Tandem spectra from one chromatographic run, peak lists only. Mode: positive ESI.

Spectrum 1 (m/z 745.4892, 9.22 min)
strong (>30%): 745.4893 184.0507
medium (5-30%): 497.3055 489.2423 428.3678 498.3109
weak (<5%): 185.0544 313.2607 490.2442 687.4857 429.3734 239.2193 499.3116 84.9922 305.1997 742.5733 500.4831 377.2410 314.2661 475.3213 518.4921 91.0047 491.2519 369.2903 243.0679 603.5438 96.9944 104.0744

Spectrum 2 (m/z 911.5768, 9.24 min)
strong (>30%): 911.5771
medium (5-30%): 659.3631
weak (<5%): 655.3297 660.3645 749.5220 656.3356 313.2625 661.3676 104.0746 497.3066 750.5229

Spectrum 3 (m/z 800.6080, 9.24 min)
strong (>30%): 800.6078 184.0510
medium (5-30%): 104.0744 185.0539 132.0734 797.6320
weak (<5%): 798.6373 178.0850 186.0547 86.0605 124.9700 105.0761 544.3561 133.0762 796.6259

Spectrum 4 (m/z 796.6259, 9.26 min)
strong (>30%): 184.0510
medium (5-30%): 104.0749 796.6264 185.0535
weak (<5%): 132.0735 124.9702 794.6050

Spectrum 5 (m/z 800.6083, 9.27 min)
strong (>30%): 800.6078 184.0509
medium (5-30%): 104.0745 185.0542 132.0730 797.6271
weak (<5%): 798.6309 186.0559 178.0838 86.0606 105.0780 124.9710 544.3626 796.6321

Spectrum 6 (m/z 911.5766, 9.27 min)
strong (>30%): 911.5768
medium (5-30%): 415.1672 471.2336 527.2987 659.3657 259.1514
weak (<5%): 518.3473 660.3676 655.3330 581.2369 563.2287 731.4178 207.9810 675.3543 515.2598 749.5269 637.2943 184.0497 619.3024 313.2592 419.2505 104.0754 661.3731 774.5451 851.5652 639.4268 519.3477 908.5804

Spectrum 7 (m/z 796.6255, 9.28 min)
strong (>30%): 184.0508
medium (5-30%): 796.6251 185.0542
weak (<5%): 104.0746 132.0738 794.6030 124.9714

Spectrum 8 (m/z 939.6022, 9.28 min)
strong (>30%): 939.6027
weak (<5%): 937.5851 528.2997 638.2985 472.2350 471.2283

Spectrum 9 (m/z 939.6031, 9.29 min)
strong (>30%): 939.6022
weak (<5%): 937.5828 774.5534 415.1660 528.3001 661.4166 527.2951 775.5750

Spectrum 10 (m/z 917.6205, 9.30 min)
strong (>30%): 527.2982 415.1685 471.2323 528.3013 581.2374
medium (5-30%): 416.1708 472.2372 563.2263 619.2886 774.5513 675.3536 637.2989 731.4147 732.4150 305.9667 625.2211 775.5602 676.3591 582.2384 219.1547 583.3634 638.3013 473.2350 184.0509 529.3079 564.2344 693.3635 259.1505

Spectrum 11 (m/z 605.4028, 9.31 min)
strong (>30%): 605.4033
medium (5-30%): 225.0571 545.3790 493.2749 433.2509 207.0442 546.3843 602.4357 179.0459
weak (<5%): 602.4829 161.0346 434.2510 226.0593 494.2761 489.3141 603.4440 281.1261 603.4897 321.1161 490.3110 197.0599 381.1439 189.0296 133.0373 299.1320 547.3875 282.1314 545.3149

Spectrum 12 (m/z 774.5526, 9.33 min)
strong (>30%): 774.5529
medium (5-30%): 184.0508
weak (<5%): 612.4980 346.2610 185.0545 772.6193 771.5129 613.5012 772.5059

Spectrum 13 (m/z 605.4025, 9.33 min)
strong (>30%): 605.4017 225.0570
medium (5-30%): 545.3796 433.2484 602.4362 207.0445 546.3832 493.2747 179.0470 603.4425 226.0611
weak (<5%): 161.0346 434.2526 490.3120 494.2768 281.1203 603.4880 299.1337 189.0354 208.0466 547.3875 321.1174 489.3144 180.0494 133.0368 197.0581 381.1379 435.2681

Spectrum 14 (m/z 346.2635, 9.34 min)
strong (>30%): 346.2633 133.0726 119.0557 107.0536 147.0908 135.0877 121.0701 105.0374 131.0573
medium (5-30%): 145.0744 95.0527 149.1062 159.0900 173.1100 161.1083 328.2545 93.0364 109.0705 123.0869 171.0929 81.0328 189.1418 91.0203 150.1007 175.1233 185.1099 187.1252 213.1432

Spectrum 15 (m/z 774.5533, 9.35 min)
strong (>30%): 774.5520 184.0506
weak (<5%): 772.6257 185.0527 771.5129 771.5601 612.4952 772.5232 346.2620 771.6273 494.3060 731.5010 186.0567 124.9701

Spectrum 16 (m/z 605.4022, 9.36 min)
strong (>30%): 605.4026 225.0571 602.4371
medium (5-30%): 603.4422 545.3774 207.0434 603.4926 493.2732 433.2493 490.3097 546.3833 179.0474
weak (<5%): 226.0592 494.2795 161.0336 434.2520 491.3141 281.1250 184.8659 197.0582 189.0342 489.3112 378.1813 163.0502 105.0387 121.0715 227.0597 547.3911

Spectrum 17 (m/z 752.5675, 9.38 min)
strong (>30%): 184.0524 361.2633 613.5532 687.4841 280.2499 392.2816 611.5392 554.4913
medium (5-30%): 749.5046 359.2485 257.2104 750.5593 307.2886 95.0517 614.5559 161.1066 274.2398 428.3685 749.6191 275.2274 147.0906 109.0705 429.3716 555.4930 573.5020 376.3150 612.5422 185.0537

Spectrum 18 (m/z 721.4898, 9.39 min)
strong (>30%): 721.4903 184.0510
medium (5-30%): 469.2735 493.2754 470.2722 185.0533
weak (<5%): 577.5576 719.4885 578.5466 104.0739 718.5687 494.2844 718.5035 719.5811 161.1052 109.0688 132.0733 211.1841 471.2869 147.0908 285.2230 383.3570 327.2681 579.4001 309.2275 657.4597 286.2333 661.4468

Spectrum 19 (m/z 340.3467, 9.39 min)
strong (>30%): 340.3469
medium (5-30%): 102.0595
weak (<5%): 121.0694 151.0873 296.3147 338.3257 153.1027 169.0779 125.0666 114.0591 100.0436 96.0597 147.0878 142.0520 82.0386 135.0870 188.0645

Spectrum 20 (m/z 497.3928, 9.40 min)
strong (>30%): 497.3918
weak (<5%): 253.0295 494.5584 365.1577 181.0290 184.8710 495.2223 158.9386 310.0933

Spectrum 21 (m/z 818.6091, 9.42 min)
strong (>30%): 184.0506 759.5319 818.6065 816.5995 760.5377
medium (5-30%): 635.5390 146.9550 104.0752 798.5928 761.5380 613.5522 636.5420 132.0733 341.1998 815.5880 763.5097 86.0610 614.5596 343.2114 757.5170 799.5995 637.5511
weak (<5%): 630.5570 687.4835 185.0527 85.0663 747.4963 339.1847

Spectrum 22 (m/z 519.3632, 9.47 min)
strong (>30%): 519.3630 517.3834
medium (5-30%): 407.2331
weak (<5%): 408.2372 237.1280 500.4789 295.1024 502.4945 475.3366 281.2519 463.2977 95.0518 238.1261 280.2493 516.4066 137.0670 217.0207 517.3070 351.1601 135.0897 119.0571 195.0767 365.1585 409.2354 263.1918 264.2561

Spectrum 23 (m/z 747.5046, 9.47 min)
strong (>30%): 184.0506 747.5049
medium (5-30%): 495.2897 185.0549 493.2711 744.5911
weak (<5%): 745.5887 496.2927 428.3647 353.2946 494.2766 603.5298 311.2437 604.5397 186.0575 135.0897

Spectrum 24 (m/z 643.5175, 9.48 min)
strong (>30%): 518.4904 500.4786 262.2372 501.4818 519.4937 280.2495
medium (5-30%): 520.5033 502.4924 263.2389 640.4521 264.2514 640.9462 281.2527 641.4646 625.5104 334.2983 521.5091 256.2480
weak (<5%): 133.0728 503.4948 95.0514 245.2097 119.0548 126.0022 265.2539 81.0333 109.0690 94.0310

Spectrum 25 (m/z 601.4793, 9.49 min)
strong (>30%): 601.4799
medium (5-30%): 599.4638 345.2289 598.4511
weak (<5%): 343.2120 344.2214 346.2311 581.4490 342.2059 341.1963 147.0913

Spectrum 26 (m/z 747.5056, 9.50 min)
strong (>30%): 184.0510
medium (5-30%): 747.5048 185.0546 744.5936
weak (<5%): 745.5959 353.2968 495.2882 603.5332 497.3040 86.0607 428.3704 604.5375 745.5162 383.3568 124.9689 186.0556 496.2852

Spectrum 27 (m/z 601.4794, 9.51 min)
strong (>30%): 601.4792
medium (5-30%): 599.4618 345.2296
weak (<5%): 343.2132 598.4508 346.2336 344.2174

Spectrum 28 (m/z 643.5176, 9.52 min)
strong (>30%): 518.4895 500.4788 262.2374 501.4825 519.4930 280.2499
medium (5-30%): 520.5046 502.4934 263.2397 264.2524 640.4563 641.4695 503.4940 281.2531 521.5087 334.2991
weak (<5%): 245.2089 640.9463 256.2462 585.4771 119.0560 95.0517 109.0693 265.2533 625.5007 111.0854 126.0025 580.4441

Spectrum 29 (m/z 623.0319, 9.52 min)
strong (>30%): 623.0309 540.0032 477.9849
medium (5-30%): 558.0148 475.9891 393.9610 455.9823 413.9694 331.9422 541.0049 415.9649 351.9491
weak (<5%): 457.9785 289.9299

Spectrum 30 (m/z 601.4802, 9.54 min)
strong (>30%): 601.4795
medium (5-30%): 599.4631 345.2290
weak (<5%): 343.2115 346.2341 598.4489 344.2140

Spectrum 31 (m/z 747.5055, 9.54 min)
strong (>30%): 747.5043 184.0506
medium (5-30%): 497.3049 491.2571
weak (<5%): 498.3079 185.0536 313.2623 744.5945 492.2604 745.5925 603.5350 499.3092 239.2204 475.3204 353.2942 124.9698 307.2123

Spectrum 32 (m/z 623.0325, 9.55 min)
strong (>30%): 623.0317 540.0035
medium (5-30%): 477.9842 558.0150 393.9618 475.9875 455.9815 413.9695 415.9652 541.0069 331.9420 289.9314
weak (<5%): 457.9783 351.9520

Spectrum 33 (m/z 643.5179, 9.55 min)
strong (>30%): 500.4789 518.4903 262.2371 501.4827 519.4937 280.2488 520.5032
medium (5-30%): 502.4934 641.4727 264.2523 263.2398 503.4945 581.4505 256.2470 521.5030
weak (<5%): 625.5042 133.0723 640.4556 325.1992 583.4693 245.2079 95.0508 119.0556 121.0722 281.2509 334.3006 81.0351 265.2578

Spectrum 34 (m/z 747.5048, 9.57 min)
strong (>30%): 747.5048 184.0505
medium (5-30%): 497.3055 491.2575 498.3098
weak (<5%): 185.0537 744.5908 492.2607 745.6005 313.2603 124.9710 603.5315 239.2201 353.2939 314.2664 499.3121 185.0214 186.0559 604.5411 475.3253 307.2118 428.3705 147.0925 745.5322 377.2293

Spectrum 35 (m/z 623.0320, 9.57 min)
strong (>30%): 623.0322 540.0029
medium (5-30%): 477.9844 558.0143 393.9620 475.9890 455.9811 413.9691 415.9652 331.9411 541.0061 351.9500 457.9780
weak (<5%): 289.9293 269.9195

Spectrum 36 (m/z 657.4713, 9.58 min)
strong (>30%): 654.4988 657.4707 655.4570
medium (5-30%): 597.4484 514.4987 653.4981 654.5641 599.4619 401.2225 598.4538 403.2407 532.5057 341.1988 331.2542 595.4451 655.5642 334.2989 515.4966 596.4312 159.0926
weak (<5%): 276.2556 516.5008 533.5105 500.4781 600.4739 345.2338 145.0745 179.1177

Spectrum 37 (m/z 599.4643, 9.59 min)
strong (>30%): 599.4639
medium (5-30%): 343.2142 597.4472
weak (<5%): 345.2292 341.1986 344.2170 315.1807 273.1329 346.2363

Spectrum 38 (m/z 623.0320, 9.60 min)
strong (>30%): 623.0318 540.0034
medium (5-30%): 477.9842 558.0151 475.9891 455.9817 393.9619 413.9691 415.9659 541.0058 331.9426 351.9507 457.9802
weak (<5%): 289.9291 559.0177 287.9323 395.9561 329.9461

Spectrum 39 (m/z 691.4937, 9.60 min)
strong (>30%): 691.4921
medium (5-30%): 387.2423 689.4867 688.4836 631.4780
weak (<5%): 388.2476 629.4601 327.2149 630.4582 385.2257 169.9696 325.2613 326.2669 147.0885 405.2523 632.4899 187.1282 173.1059 291.1788 389.2495 364.2518 369.2421 277.0794 628.4448 125.0638 151.9591 625.5107 177.1348

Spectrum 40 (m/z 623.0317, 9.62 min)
strong (>30%): 623.0311 540.0040 477.9851
medium (5-30%): 558.0149 475.9885 393.9631 455.9820 413.9696 331.9428 415.9645 541.0056 351.9485 457.9777 289.9291
weak (<5%): 478.9826 353.9471 291.9230 373.9586 269.9232

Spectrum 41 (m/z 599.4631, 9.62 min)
strong (>30%): 599.4635
medium (5-30%): 597.4465 345.2297 343.2111
weak (<5%): 341.1988 346.2319 344.2167 596.4343 571.4727 342.1951 325.2038 145.0750 119.0530 340.1884 581.4479 582.4603 135.0916 541.4150 315.1768 580.4406 159.0956 572.4716 169.0770 185.1147

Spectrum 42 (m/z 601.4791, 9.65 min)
strong (>30%): 601.4792 599.4640
medium (5-30%): 345.2293
weak (<5%): 343.2142 346.2342 598.4509 344.2170 571.4728

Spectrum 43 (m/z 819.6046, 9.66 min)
strong (>30%): 759.5329 819.6046 184.0502 760.5390 146.9554 635.5339
medium (5-30%): 816.6019 817.6039 761.5386 636.5394 757.5158 85.0667 86.0623 613.5563 763.5253 798.5952 799.6010 614.5640 762.5435 624.5726 687.4831 764.5626
weak (<5%): 185.0533 383.3575 128.1140 361.2626 435.2690 764.5217

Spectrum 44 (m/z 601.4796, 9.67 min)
strong (>30%): 601.4798
medium (5-30%): 599.4639 345.2294
weak (<5%): 343.2145 346.2338 598.4518 344.2174 347.2403 571.4639

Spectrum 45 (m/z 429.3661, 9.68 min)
strong (>30%): 165.0664
medium (5-30%): 163.0872 191.0848 205.1017 177.0670 149.0697 429.3659 166.0710 175.0876 219.1195 233.1352
weak (<5%): 137.0672 135.0516 201.1073 189.1035 177.1045 289.2009 203.0889 159.0920 164.0906 187.0875 178.0729 206.1031 139.0467 275.1818 160.0638 173.1082 151.0486

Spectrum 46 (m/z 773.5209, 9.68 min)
strong (>30%): 773.5210 184.0509
medium (5-30%): 497.3038 517.2739 355.0588
weak (<5%): 498.3073 771.6299 299.0496 359.0165 223.0452 185.0542 371.0909 771.5541 313.2617 429.0815 518.2741 356.0583 284.9966 371.2481 281.0356 360.0177 341.0076 365.1842 770.5690 357.0566 499.3174 770.6311 753.6279

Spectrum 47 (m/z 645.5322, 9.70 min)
strong (>30%): 502.4946 520.5048 643.4918 264.2538 500.4788 518.4902 262.2369 280.2499 503.4964 521.5089 519.4933 583.4677 501.4821
medium (5-30%): 642.4798 265.2565 263.2416 341.1971 584.4740 281.2512 256.2477 627.5189 504.5023 522.5139 121.0718 387.2443 95.0514 582.4518 135.0883

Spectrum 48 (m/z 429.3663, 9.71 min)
strong (>30%): 165.0657
medium (5-30%): 191.0849 163.0864 177.0665 149.0697 205.1015 166.0698 137.0683 427.2953 429.3665 219.1189 175.0881 233.1359 427.2010
weak (<5%): 135.0519 303.2177 119.0544 367.1765 369.2336 179.0814 215.1277 201.1084 135.0874 123.0508 191.1194 189.1067 187.0914 139.0517

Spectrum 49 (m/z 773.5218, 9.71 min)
strong (>30%): 184.0508 773.5236
weak (<5%): 355.0617 497.3040 771.6262 517.2776 185.0534 365.1823 771.5558 124.9694 371.2438 299.0478 223.0431 498.3062 770.5920 163.9830 429.0813 371.0914 357.0583 470.3159 359.0174 753.6171 149.1080 284.9956 711.5201 262.2363

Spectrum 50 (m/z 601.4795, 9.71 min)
strong (>30%): 601.4800 599.4622
medium (5-30%): 598.4503 345.2288 343.2138 342.2029 341.1971
weak (<5%): 344.2167 346.2302 581.4493 325.1997 582.4630 184.8703 147.0902 347.2426 343.1630 158.9379 151.0843 597.4543 285.2066 107.0540 599.3683

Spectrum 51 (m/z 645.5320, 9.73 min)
strong (>30%): 520.5048 502.4943 264.2523 643.4904 500.4786 518.4908 280.2483 262.2373 503.4989 583.4669 521.5093
medium (5-30%): 501.4801 519.4926 642.4796 265.2564 584.4708 281.2540 263.2405 522.5118 504.4991 585.4759 627.5268 121.0709
weak (<5%): 97.0668 582.4586 387.2437 327.2192 95.0519

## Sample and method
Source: Sarcophyton glaucum
Acquired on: maXis
Preparation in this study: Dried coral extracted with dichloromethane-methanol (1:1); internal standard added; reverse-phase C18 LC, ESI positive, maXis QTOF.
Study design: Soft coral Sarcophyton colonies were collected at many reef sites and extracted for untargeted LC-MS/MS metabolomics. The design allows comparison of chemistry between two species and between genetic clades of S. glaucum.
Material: soft coral tissue, dried
Extract: dichloromethane-methanol (1:1)
Method: C18 reverse phase, ESI positive, maXis
Genotype: clade D
Latitude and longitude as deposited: 7.34 N, 134.43 E
Project: Sarcophyton coral samples from Palau
Tags: coral
